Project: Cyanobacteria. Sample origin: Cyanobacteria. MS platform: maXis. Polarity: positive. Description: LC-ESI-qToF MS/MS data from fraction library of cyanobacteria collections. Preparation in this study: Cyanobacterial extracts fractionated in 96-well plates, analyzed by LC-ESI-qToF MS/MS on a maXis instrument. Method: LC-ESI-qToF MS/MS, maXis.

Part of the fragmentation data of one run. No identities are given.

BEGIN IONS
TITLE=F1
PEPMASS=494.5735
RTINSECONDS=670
494.568 100
270.317 1
242.284 1
226.951 2
158.963 1
END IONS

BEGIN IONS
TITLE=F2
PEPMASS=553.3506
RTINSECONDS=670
551.635 3
551.460 6
551.357 17
550.625 11
520.590 4
500.518 3
499.335 3
499.282 9
498.281 23
497.277 100
497.148 3
491.415 3
473.258 3
441.217 12
347.312 3
301.165 3
289.100 3
282.275 4
241.112 3
205.077 4
199.102 3
131.089 3
END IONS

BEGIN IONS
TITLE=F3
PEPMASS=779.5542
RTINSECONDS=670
777.540 90
776.552 64
775.876 91
775.544 100
762.518 79
761.534 84
716.525 69
650.494 74
509.589 64
494.576 100
469.378 66
357.207 73
319.222 66
318.174 97
294.943 67
283.098 69
283.054 80
260.888 70
252.126 76
195.101 67
187.111 66
158.967 63
END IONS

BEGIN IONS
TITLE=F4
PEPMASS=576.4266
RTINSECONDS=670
574.392 13
573.335 18
560.570 10
521.360 50
520.357 100
477.294 20
476.301 28
475.294 82
474.927 11
453.196 10
442.864 16
439.147 15
419.233 27
372.162 10
365.180 16
364.175 25
363.172 100
308.111 24
307.109 63
302.978 11
251.047 27
131.084 10
END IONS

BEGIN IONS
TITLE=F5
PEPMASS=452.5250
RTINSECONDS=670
452.520 100
450.508 14
450.100 13
448.661 15
435.289 12
409.885 13
386.226 11
385.183 9
383.083 13
382.336 17
258.319 12
230.245 12
226.959 16
218.894 13
177.057 14
141.130 14
END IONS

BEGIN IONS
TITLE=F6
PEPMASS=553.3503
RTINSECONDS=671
551.616 5
551.443 4
551.354 30
550.632 10
550.377 5
519.316 4
518.351 4
511.910 5
499.288 6
498.280 30
497.279 100
455.318 4
442.216 7
441.219 10
433.248 4
352.907 4
297.175 4
257.108 5
250.249 4
205.054 4
173.073 4
170.187 4
END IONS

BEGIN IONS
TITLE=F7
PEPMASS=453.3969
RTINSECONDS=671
453.390 100
451.305 6
451.209 4
413.264 6
409.164 7
407.177 6
403.187 6
367.149 6
333.346 7
315.157 8
271.318 6
252.875 13
228.277 10
214.249 8
184.902 8
141.987 7
127.111 9
END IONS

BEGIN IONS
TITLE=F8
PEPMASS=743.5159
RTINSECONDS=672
743.507 100
741.576 8
739.510 8
715.087 10
712.407 8
677.462 9
675.419 9
608.888 9
608.780 8
540.914 9
519.394 8
495.583 8
450.437 9
396.977 8
352.838 8
281.055 8
273.193 9
265.961 9
231.127 8
229.120 8
226.954 13
162.084 8
END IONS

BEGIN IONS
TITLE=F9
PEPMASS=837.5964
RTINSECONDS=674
828.804 15
770.839 15
702.860 22
634.889 19
568.918 15
566.893 54
536.137 15
430.913 22
392.218 29
362.951 36
362.922 14
333.005 14
296.990 17
294.945 15
279.117 15
264.164 16
226.953 100
226.875 19
226.126 18
185.116 15
169.048 22
158.963 26
END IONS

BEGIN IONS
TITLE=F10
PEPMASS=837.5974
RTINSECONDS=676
835.612 19
834.570 15
834.388 13
833.581 20
797.219 13
770.849 27
703.869 13
703.858 23
702.866 54
635.877 13
634.883 29
567.897 14
566.892 72
498.900 26
469.923 13
430.915 56
393.219 45
392.218 100
362.927 32
263.165 13
226.949 78
158.961 26
END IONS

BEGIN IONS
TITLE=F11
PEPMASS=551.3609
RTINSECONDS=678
551.353 100
549.425 19
549.393 18
548.855 10
548.548 9
532.483 10
486.441 9
482.255 18
481.265 23
422.503 9
299.337 9
293.283 12
280.271 10
263.262 12
254.278 11
242.920 10
242.284 14
226.251 9
219.103 12
209.138 9
205.156 12
199.151 10
END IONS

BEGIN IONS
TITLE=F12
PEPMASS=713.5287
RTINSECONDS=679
711.429 100
711.258 34
710.491 34
668.395 37
645.444 32
642.406 33
633.558 34
608.390 34
591.340 38
470.386 37
446.891 33
442.870 32
427.796 39
388.846 32
378.887 32
292.112 36
284.019 40
262.110 36
238.901 38
226.956 89
216.097 38
158.967 32
END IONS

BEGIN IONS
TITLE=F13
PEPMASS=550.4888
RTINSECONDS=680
548.441 78
548.339 100
548.114 41
547.473 40
547.357 92
547.297 57
530.505 43
497.268 45
481.265 65
470.342 40
443.754 42
379.911 76
346.259 41
287.147 73
265.958 46
255.152 40
254.291 38
254.139 42
215.258 38
199.096 40
191.143 40
110.103 39
END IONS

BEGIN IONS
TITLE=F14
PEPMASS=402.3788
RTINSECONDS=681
400.320 92
400.139 73
399.296 71
399.200 78
393.195 78
337.135 86
336.412 71
283.265 92
265.963 61
251.121 92
205.139 71
189.087 82
150.092 67
150.062 73
129.987 100
END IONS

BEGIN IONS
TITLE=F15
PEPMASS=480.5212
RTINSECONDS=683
480.514 100
478.241 1
477.384 1
477.305 2
465.471 1
464.426 1
442.299 2
441.301 3
441.238 1
299.292 1
284.289 1
257.262 1
256.264 3
254.155 2
245.109 1
242.294 1
228.232 3
226.948 3
214.223 1
173.797 1
116.107 1
106.948 1
END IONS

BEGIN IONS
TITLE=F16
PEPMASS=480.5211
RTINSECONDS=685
478.776 29
478.402 45
478.235 46
477.494 25
477.285 35
452.873 25
442.299 25
441.294 45
436.901 28
397.155 26
372.150 25
369.195 34
355.260 48
283.188 25
270.286 33
264.196 27
261.096 25
257.266 32
256.262 63
228.235 100
218.209 25
141.125 26
END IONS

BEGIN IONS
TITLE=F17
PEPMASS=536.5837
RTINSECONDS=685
536.577 100
534.345 7
533.828 6
529.836 7
492.547 13
469.328 6
460.499 6
444.377 7
320.810 6
318.788 6
285.293 9
284.293 7
283.044 6
282.319 9
278.113 6
271.075 7
266.283 6
265.965 14
227.093 6
181.097 7
165.098 7
147.117 7
END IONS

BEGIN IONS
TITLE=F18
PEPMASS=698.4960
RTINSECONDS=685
698.486 100
696.529 9
694.433 8
669.463 11
636.272 9
593.443 8
567.399 8
566.925 8
566.885 31
563.844 8
538.387 8
495.326 8
430.915 38
389.855 8
362.922 11
353.092 8
311.304 8
227.955 10
226.952 57
217.102 9
174.861 9
158.964 13
END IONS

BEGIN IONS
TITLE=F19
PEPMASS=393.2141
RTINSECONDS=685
391.232 62
391.140 59
357.827 70
347.249 64
325.195 61
304.087 52
288.798 61
264.206 70
226.951 100
220.100 52
201.027 67
158.964 64
138.906 67
121.064 54
END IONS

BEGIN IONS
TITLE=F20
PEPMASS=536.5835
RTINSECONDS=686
534.574 46
533.820 38
533.385 37
533.318 45
453.789 38
400.418 53
340.348 36
285.304 67
284.291 100
283.235 42
267.206 35
265.967 43
254.247 46
226.948 61
210.115 51
209.138 45
199.141 36
194.159 36
179.102 36
171.128 37
133.099 35
111.009 42
END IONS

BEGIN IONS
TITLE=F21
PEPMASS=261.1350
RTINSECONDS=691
261.131 100
259.223 1
259.153 3
259.148 1
259.123 4
257.737 1
243.880 1
237.109 1
233.892 2
230.873 2
219.097 5
218.162 2
215.948 1
192.204 1
190.975 1
188.984 2
178.993 1
150.086 1
143.914 2
140.162 1
113.061 1
END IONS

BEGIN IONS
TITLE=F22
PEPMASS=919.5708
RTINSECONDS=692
919.558 100
917.646 10
917.568 19
916.532 10
915.546 8
901.553 8
834.567 9
833.542 9
832.531 11
787.844 12
719.862 10
592.266 10
566.896 11
503.249 9
494.570 37
465.223 9
433.178 8
362.925 15
265.978 9
242.925 9
226.949 38
158.965 11
END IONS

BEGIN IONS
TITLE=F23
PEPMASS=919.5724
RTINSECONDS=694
902.557 34
833.565 31
832.543 30
818.527 25
790.014 24
787.553 31
678.296 27
585.182 23
582.272 24
566.887 27
565.242 27
549.817 24
503.244 27
494.563 64
493.198 44
465.228 27
456.833 24
437.217 30
430.910 63
362.924 44
245.118 23
226.951 100
END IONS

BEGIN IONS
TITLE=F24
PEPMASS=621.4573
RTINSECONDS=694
621.449 100
619.495 13
619.362 12
618.449 10
577.485 9
468.355 24
381.908 10
363.315 9
349.217 11
314.186 9
309.154 10
282.274 10
264.267 13
247.113 9
243.116 11
238.259 10
211.036 9
200.955 9
176.081 10
165.010 9
158.972 11
137.097 9
END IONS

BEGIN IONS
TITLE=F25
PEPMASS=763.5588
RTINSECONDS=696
760.509 10
745.530 18
698.492 10
679.588 12
595.535 13
538.595 10
494.565 15
488.868 13
485.161 11
430.907 14
392.864 10
364.264 9
362.935 11
354.800 10
352.797 10
332.391 10
320.181 16
319.182 14
318.182 100
290.177 10
243.103 11
226.951 34
END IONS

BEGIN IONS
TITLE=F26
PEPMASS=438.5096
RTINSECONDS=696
438.504 100
436.269 6
436.218 5
418.931 7
373.172 9
371.157 10
368.202 8
359.445 10
347.179 7
323.289 7
322.159 8
309.270 6
302.150 7
302.029 6
301.179 10
243.793 7
237.961 7
195.140 7
193.085 7
186.891 7
165.013 7
END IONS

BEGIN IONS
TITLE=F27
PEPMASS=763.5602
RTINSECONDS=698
763.549 100
761.987 1
761.646 1
761.559 2
761.499 1
760.862 1
760.790 1
760.445 1
745.527 2
557.462 1
556.471 1
494.566 2
488.870 1
469.366 1
468.354 1
430.910 1
319.180 2
318.180 14
226.953 2
216.923 1
176.077 1
147.042 2
END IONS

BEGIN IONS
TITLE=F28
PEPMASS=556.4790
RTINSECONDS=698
554.876 47
554.624 63
554.382 36
553.377 90
542.454 43
531.772 46
531.533 38
514.393 41
467.177 35
456.302 35
420.799 34
388.842 34
352.895 74
298.298 35
283.325 44
276.936 37
276.096 39
265.956 41
226.950 100
216.940 41
209.216 40
173.075 50
END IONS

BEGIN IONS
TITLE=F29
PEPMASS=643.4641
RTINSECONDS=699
641.941 30
641.413 28
641.346 23
640.945 49
640.412 43
582.461 31
581.451 32
574.471 35
573.832 24
566.466 24
459.270 20
453.368 42
452.366 45
374.372 21
371.171 22
320.254 21
215.084 100
214.079 40
183.066 22
172.976 23
113.022 56
110.031 21
END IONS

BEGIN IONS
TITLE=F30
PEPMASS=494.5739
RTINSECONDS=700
494.567 100
242.282 1
226.951 1
158.962 1
END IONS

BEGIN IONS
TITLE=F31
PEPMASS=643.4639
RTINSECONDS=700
643.455 100
641.452 5
641.408 6
640.947 5
640.406 12
639.404 4
624.585 3
574.505 5
453.403 3
453.348 4
452.361 18
449.201 4
353.182 3
294.936 3
263.027 5
226.951 4
215.087 19
213.075 9
197.080 5
128.044 3
113.021 17
106.954 4
END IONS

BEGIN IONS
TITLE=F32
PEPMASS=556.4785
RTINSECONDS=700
556.471 100
554.878 6
554.620 3
554.367 10
553.886 10
553.372 8
520.824 4
510.214 4
485.341 3
471.195 4
420.820 4
411.777 4
327.832 4
320.251 3
319.290 4
294.939 4
278.213 6
262.256 5
254.282 7
239.181 4
226.955 3
151.112 4
END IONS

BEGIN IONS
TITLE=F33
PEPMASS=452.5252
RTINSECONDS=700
450.454 77
449.382 88
443.126 73
387.185 81
385.248 85
385.143 87
361.724 79
340.360 67
339.288 92
331.206 100
315.231 81
273.155 65
256.977 75
144.983 71
END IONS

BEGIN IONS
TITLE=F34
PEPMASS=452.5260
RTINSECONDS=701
450.276 76
450.209 71
449.352 69
443.905 75
414.195 80
413.266 67
413.236 58
405.003 95
400.100 78
385.234 80
385.060 76
367.992 78
297.281 73
270.316 80
228.274 93
226.950 78
190.049 76
188.915 96
188.043 69
149.991 100
141.129 75
END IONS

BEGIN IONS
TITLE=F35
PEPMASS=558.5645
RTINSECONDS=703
556.844 29
556.467 100
556.315 22
433.111 24
425.873 31
425.135 28
424.091 21
364.347 23
362.932 28
354.979 24
352.892 52
352.801 28
334.186 21
325.073 22
288.906 21
284.905 28
276.155 22
232.136 21
231.148 22
231.039 22
226.955 47
206.110 21
END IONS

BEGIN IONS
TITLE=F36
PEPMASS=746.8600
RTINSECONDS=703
744.827 60
613.345 58
610.444 57
597.541 53
519.397 57
427.147 52
411.332 56
388.850 54
336.934 54
320.150 56
302.150 56
281.916 75
265.981 58
262.871 63
246.113 57
243.944 57
239.963 65
226.951 100
216.923 54
200.951 94
197.982 58
158.960 66
END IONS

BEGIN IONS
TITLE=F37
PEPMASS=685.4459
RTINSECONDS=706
683.563 8
683.435 100
683.333 10
682.979 7
682.787 7
682.609 10
682.516 8
680.350 7
634.867 9
617.297 7
607.466 8
566.883 8
498.909 9
447.907 11
430.950 6
430.908 13
301.718 6
269.247 6
226.951 14
213.754 6
185.137 7
158.964 12
END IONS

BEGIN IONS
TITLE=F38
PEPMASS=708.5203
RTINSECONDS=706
706.601 10
706.512 12
705.495 12
664.457 38
663.451 100
628.415 13
608.405 12
607.387 32
552.332 64
551.326 66
497.272 21
496.270 29
495.264 86
440.213 19
439.202 24
437.229 12
430.918 19
383.200 10
362.929 17
226.955 28
200.071 10
158.959 13
END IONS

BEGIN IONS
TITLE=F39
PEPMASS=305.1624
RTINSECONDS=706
303.197 55
303.130 100
303.104 61
237.736 58
236.137 58
225.112 50
167.008 58
155.062 53
END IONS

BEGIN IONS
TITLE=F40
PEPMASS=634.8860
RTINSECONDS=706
632.449 25
631.429 20
586.467 10
570.311 11
539.602 12
536.574 20
499.910 19
498.902 13
430.915 43
399.204 10
387.858 11
363.924 10
362.926 100
334.124 13
296.335 10
294.940 15
273.219 11
268.288 11
227.956 10
226.950 77
158.966 49
130.968 10
END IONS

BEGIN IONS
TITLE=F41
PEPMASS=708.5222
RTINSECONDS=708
706.499 3
705.521 3
705.473 3
665.460 5
664.452 31
663.546 3
663.454 71
609.403 3
608.392 8
607.389 17
553.336 3
552.332 15
551.329 46
497.272 10
496.267 27
495.265 100
440.202 8
439.203 17
383.136 9
363.173 2
159.068 2
158.965 4
END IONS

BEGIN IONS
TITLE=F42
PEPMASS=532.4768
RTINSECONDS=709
530.458 52
530.420 25
529.819 28
529.379 54
525.649 21
488.489 23
471.809 28
471.376 24
467.173 27
455.159 22
398.799 20
383.247 26
363.156 23
302.091 22
284.291 23
261.109 29
228.951 25
227.955 26
226.950 100
198.131 24
158.961 42
156.134 24
END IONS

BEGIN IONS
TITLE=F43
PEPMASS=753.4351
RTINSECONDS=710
751.510 7
750.434 7
727.541 6
687.432 14
687.137 8
686.435 56
685.435 100
669.467 7
666.915 7
617.759 7
605.876 7
556.849 6
556.609 7
538.605 6
508.138 6
419.759 6
317.174 7
285.810 6
275.927 7
226.954 19
158.965 10
94.063 18
END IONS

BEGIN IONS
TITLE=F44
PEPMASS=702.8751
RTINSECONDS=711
699.496 10
698.989 14
663.452 83
634.882 11
631.518 16
617.379 10
607.387 13
567.888 13
566.892 24
551.325 25
533.486 10
498.897 17
495.264 59
439.200 16
430.914 100
426.884 10
363.932 10
362.928 50
244.928 10
226.953 75
169.109 11
158.966 52
END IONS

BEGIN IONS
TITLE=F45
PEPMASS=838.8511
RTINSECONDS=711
770.852 13
702.863 19
685.443 10
664.466 9
634.869 11
581.471 10
568.902 12
567.903 9
566.886 12
498.892 14
430.911 17
369.208 10
362.923 18
341.116 9
292.960 10
226.954 100
179.120 11
175.123 14
174.082 26
173.077 83
172.135 10
158.965 17
END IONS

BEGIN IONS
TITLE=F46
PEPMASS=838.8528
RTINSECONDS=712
835.585 12
771.487 8
722.510 8
702.957 9
702.864 17
686.437 8
634.872 11
566.886 23
498.903 11
430.912 15
362.924 16
298.196 9
294.938 14
265.970 9
226.952 70
199.926 9
176.121 8
175.125 23
174.081 10
173.078 100
172.111 16
158.965 15
END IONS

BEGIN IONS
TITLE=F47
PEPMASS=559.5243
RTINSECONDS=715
557.476 100
557.422 58
557.317 51
556.464 83
556.370 58
547.239 50
545.114 49
517.427 49
501.391 50
494.494 53
432.155 51
427.283 55
427.176 51
356.004 50
352.192 69
317.117 55
313.773 56
256.958 60
218.924 54
216.922 92
175.029 58
163.071 53
END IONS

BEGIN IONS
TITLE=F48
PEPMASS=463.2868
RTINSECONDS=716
461.279 18
461.200 20
461.157 16
460.414 19
415.176 26
397.263 15
393.270 17
393.209 15
392.974 18
391.977 19
357.147 15
329.245 15
328.048 16
325.134 16
240.272 17
226.949 100
182.098 22
163.079 19
159.965 19
158.965 63
133.983 15
111.043 21
END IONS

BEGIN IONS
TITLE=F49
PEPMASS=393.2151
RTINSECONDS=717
391.197 42
331.785 39
254.869 44
226.951 100
158.962 96
157.103 51
149.018 37
END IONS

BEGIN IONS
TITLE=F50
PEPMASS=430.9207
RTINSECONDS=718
429.417 11
429.374 5
429.306 2
428.391 3
395.838 2
393.450 2
375.363 2
363.012 3
295.008 2
229.004 4
228.009 3
227.005 100
221.193 4
159.002 11
131.830 2
89.963 3
END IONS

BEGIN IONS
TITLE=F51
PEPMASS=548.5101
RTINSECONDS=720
546.784 73
546.656 39
546.618 53
546.587 58
545.799 43
545.712 42
533.756 43
531.751 38
530.740 100
496.776 45
482.487 38
481.486 64
464.322 40
364.326 44
345.187 39
343.388 65
305.298 44
287.303 58
239.193 46
227.057 42
219.186 53
202.089 48
END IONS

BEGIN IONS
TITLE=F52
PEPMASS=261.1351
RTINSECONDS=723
261.132 100
259.275 5
259.175 7
259.129 6
247.141 5
211.103 6
END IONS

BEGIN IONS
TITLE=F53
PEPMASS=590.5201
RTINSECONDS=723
590.512 100
588.436 10
587.365 8
586.647 8
554.372 8
525.287 8
524.828 8
494.570 9
456.838 8
431.903 8
421.168 10
398.815 8
320.864 9
318.874 8
296.106 8
282.311 10
252.897 11
243.128 10
226.949 7
200.954 10
173.079 8
160.088 10
END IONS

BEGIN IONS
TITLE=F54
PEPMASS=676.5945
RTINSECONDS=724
676.585 100
674.559 2
659.574 2
658.579 3
574.477 5
565.467 3
532.471 4
490.421 5
477.410 2
476.410 2
448.369 2
434.357 2
420.347 3
406.323 2
401.933 3
379.301 3
378.298 5
362.932 2
348.281 2
307.260 2
306.248 2
265.962 2
END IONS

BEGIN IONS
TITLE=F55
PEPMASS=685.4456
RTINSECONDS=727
683.599 100
682.678 9
682.567 15
682.165 11
614.493 10
613.483 13
598.975 8
549.623 8
548.631 27
498.431 9
498.395 8
470.044 12
455.403 10
431.011 14
415.388 8
375.105 9
363.014 22
323.251 10
227.004 42
214.198 9
159.003 13
130.019 10
END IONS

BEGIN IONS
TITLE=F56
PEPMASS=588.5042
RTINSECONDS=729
586.734 63
586.685 56
585.656 89
585.519 89
585.480 75
558.001 58
554.522 61
553.501 53
553.446 55
519.576 52
518.370 57
517.953 55
452.155 52
431.006 52
386.235 52
371.256 67
352.991 100
343.348 58
337.019 55
252.941 55
216.966 94
188.151 61
END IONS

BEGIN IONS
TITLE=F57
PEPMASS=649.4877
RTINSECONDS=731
649.478 100
647.440 6
647.388 6
607.388 6
578.514 11
481.258 7
469.361 5
468.358 13
447.916 7
430.907 9
383.267 6
383.141 5
341.201 6
310.307 6
284.264 6
283.878 5
267.164 6
242.924 6
204.111 12
203.104 6
174.067 7
130.154 6
END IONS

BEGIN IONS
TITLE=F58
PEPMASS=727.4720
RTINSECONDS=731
725.347 9
687.436 9
686.434 44
685.437 100
679.173 10
657.366 11
641.354 9
589.146 11
537.921 9
486.902 9
429.309 9
357.150 9
305.161 9
252.881 8
249.918 8
236.141 11
226.946 16
160.971 9
158.962 9
146.138 13
135.001 10
129.984 8
END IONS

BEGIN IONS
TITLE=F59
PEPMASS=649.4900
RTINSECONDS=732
649.481 100
647.435 7
646.522 4
631.444 3
614.387 4
578.516 5
495.254 5
469.362 10
468.359 11
451.347 3
383.256 6
375.808 4
373.139 3
324.207 3
285.144 5
257.117 5
245.113 3
244.154 4
243.093 3
226.952 8
204.116 12
185.057 3
END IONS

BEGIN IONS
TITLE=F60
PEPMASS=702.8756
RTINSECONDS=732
700.585 10
699.588 10
698.993 11
634.566 10
593.819 8
566.891 31
498.898 30
470.251 8
466.533 19
433.987 8
430.915 100
362.928 40
335.192 8
333.180 9
299.097 8
294.938 8
265.969 8
240.273 8
227.955 16
226.952 67
220.136 9
158.965 35
END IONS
